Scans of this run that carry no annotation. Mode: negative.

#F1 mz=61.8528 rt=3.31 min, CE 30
strong (>30%): 61.9870

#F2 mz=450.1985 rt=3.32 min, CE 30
strong (>30%): 61.9870
medium (5-30%): 63.9913
weak (<5%): 62.9840 146.9650

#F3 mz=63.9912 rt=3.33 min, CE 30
strong (>30%): 63.9913

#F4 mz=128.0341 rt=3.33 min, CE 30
strong (>30%): 128.0342
weak (<5%): 77.6574 82.0284

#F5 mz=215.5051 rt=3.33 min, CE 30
strong (>30%): 51.2742 53.9174 54.1432 65.1152 73.8239 133.5880 154.7978 210.4650

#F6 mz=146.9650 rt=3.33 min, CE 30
strong (>30%): 61.9870
weak (<5%): 146.9649

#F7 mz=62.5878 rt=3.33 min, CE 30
strong (>30%): 61.9869
weak (<5%): 62.9839 62.9910

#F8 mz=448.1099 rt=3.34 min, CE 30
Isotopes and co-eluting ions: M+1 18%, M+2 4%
strong (>30%): 61.9870
weak (<5%): 205.0501

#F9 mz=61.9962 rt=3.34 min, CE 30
strong (>30%): 61.9870

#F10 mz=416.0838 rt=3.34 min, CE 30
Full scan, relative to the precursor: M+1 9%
strong (>30%): 61.9870

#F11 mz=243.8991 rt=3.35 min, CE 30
strong (>30%): 61.9870 197.9060 243.8993
weak (<5%): 103.9189 151.9125 215.9200

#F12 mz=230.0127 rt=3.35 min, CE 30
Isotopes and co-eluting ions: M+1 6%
strong (>30%): 114.0008 142.0322 186.0224 230.0127
medium (5-30%): 96.0443 108.0444
weak (<5%): 82.0285

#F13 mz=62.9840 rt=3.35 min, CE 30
strong (>30%): 62.9841 62.9911

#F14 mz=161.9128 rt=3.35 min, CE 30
strong (>30%): 115.9196
medium (5-30%): 61.9870 161.9128

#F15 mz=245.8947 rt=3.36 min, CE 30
strong (>30%): 61.9870 199.9013 245.8948
weak (<5%): 63.9914 153.9081

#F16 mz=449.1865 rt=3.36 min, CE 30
strong (>30%): 61.9870
weak (<5%): 62.9841

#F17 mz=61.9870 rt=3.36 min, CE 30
strong (>30%): 61.9870

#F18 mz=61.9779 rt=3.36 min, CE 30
strong (>30%): 61.9870

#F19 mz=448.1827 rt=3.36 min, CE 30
strong (>30%): 61.9870
weak (<5%): 205.0503

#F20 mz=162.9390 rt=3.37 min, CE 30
strong (>30%): 61.9870
medium (5-30%): 116.9198

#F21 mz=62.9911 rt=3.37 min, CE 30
strong (>30%): 62.9841 62.9909

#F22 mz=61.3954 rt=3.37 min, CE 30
strong (>30%): 61.3944 61.8531
medium (5-30%): 61.4206 61.5802 61.5886

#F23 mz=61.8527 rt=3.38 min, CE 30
strong (>30%): 61.9870

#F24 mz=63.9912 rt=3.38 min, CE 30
strong (>30%): 63.9913

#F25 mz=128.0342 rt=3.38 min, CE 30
strong (>30%): 128.0343
weak (<5%): 82.0287 89.2113 90.7614

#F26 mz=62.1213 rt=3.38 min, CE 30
strong (>30%): 61.9870

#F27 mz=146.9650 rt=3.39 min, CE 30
strong (>30%): 61.9870

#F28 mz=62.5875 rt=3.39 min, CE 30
strong (>30%): 61.9869
weak (<5%): 62.9839 62.9910

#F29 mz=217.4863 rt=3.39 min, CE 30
strong (>30%): 88.0392 146.0813
medium (5-30%): 71.0125
weak (<5%): 71.0489

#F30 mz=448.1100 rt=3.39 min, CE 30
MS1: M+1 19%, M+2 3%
strong (>30%): 61.9870
weak (<5%): 205.0497

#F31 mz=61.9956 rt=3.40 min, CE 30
strong (>30%): 61.9870

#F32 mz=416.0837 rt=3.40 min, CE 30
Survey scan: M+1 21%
strong (>30%): 61.9870

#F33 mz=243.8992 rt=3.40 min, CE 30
strong (>30%): 61.9870 197.9060 243.8993
weak (<5%): 103.9192 151.9129 215.9207

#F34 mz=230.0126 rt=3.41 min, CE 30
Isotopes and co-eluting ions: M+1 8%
strong (>30%): 114.0007 142.0322 186.0224 230.0126
medium (5-30%): 96.0443 108.0443
weak (<5%): 82.0286

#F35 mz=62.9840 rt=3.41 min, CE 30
strong (>30%): 62.9841 62.9911

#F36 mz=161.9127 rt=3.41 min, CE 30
strong (>30%): 115.9196
medium (5-30%): 161.9128
weak (<5%): 61.9870

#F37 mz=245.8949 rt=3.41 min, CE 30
strong (>30%): 61.9870 199.9013 245.8947
weak (<5%): 63.9913 153.9075

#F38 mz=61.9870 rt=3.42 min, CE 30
strong (>30%): 61.9870

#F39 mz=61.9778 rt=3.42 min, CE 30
strong (>30%): 61.9870

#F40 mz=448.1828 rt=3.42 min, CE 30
strong (>30%): 61.9870

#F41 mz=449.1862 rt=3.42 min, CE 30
strong (>30%): 61.9870
weak (<5%): 62.9840

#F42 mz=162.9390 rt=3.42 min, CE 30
strong (>30%): 61.9870
medium (5-30%): 116.9197

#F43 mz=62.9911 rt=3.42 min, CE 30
strong (>30%): 62.9841 62.9910

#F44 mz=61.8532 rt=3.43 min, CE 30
strong (>30%): 61.9870

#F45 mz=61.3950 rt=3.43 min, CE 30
strong (>30%): 61.3964 61.8518
medium (5-30%): 61.3926 61.5784 61.8556

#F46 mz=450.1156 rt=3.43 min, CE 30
strong (>30%): 61.9870
medium (5-30%): 63.9913
weak (<5%): 62.9841 146.9651

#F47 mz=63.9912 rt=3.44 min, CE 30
strong (>30%): 63.9913

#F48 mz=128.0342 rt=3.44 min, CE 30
strong (>30%): 128.0343
weak (<5%): 82.0285 111.9675

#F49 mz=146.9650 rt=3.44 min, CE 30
strong (>30%): 61.9870

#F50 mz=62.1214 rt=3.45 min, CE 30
strong (>30%): 61.9870

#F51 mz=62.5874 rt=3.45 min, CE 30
strong (>30%): 61.9869
weak (<5%): 62.9839 62.9910

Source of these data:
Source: Arabidopsis thaliana
MS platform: Thermo Q Exactive HF hybrid Orbitrap
Method: HILIC amide, negative mode
Material: plant tissue
Study: Arabidopsis Nit1 knockout metabolomics
Accession: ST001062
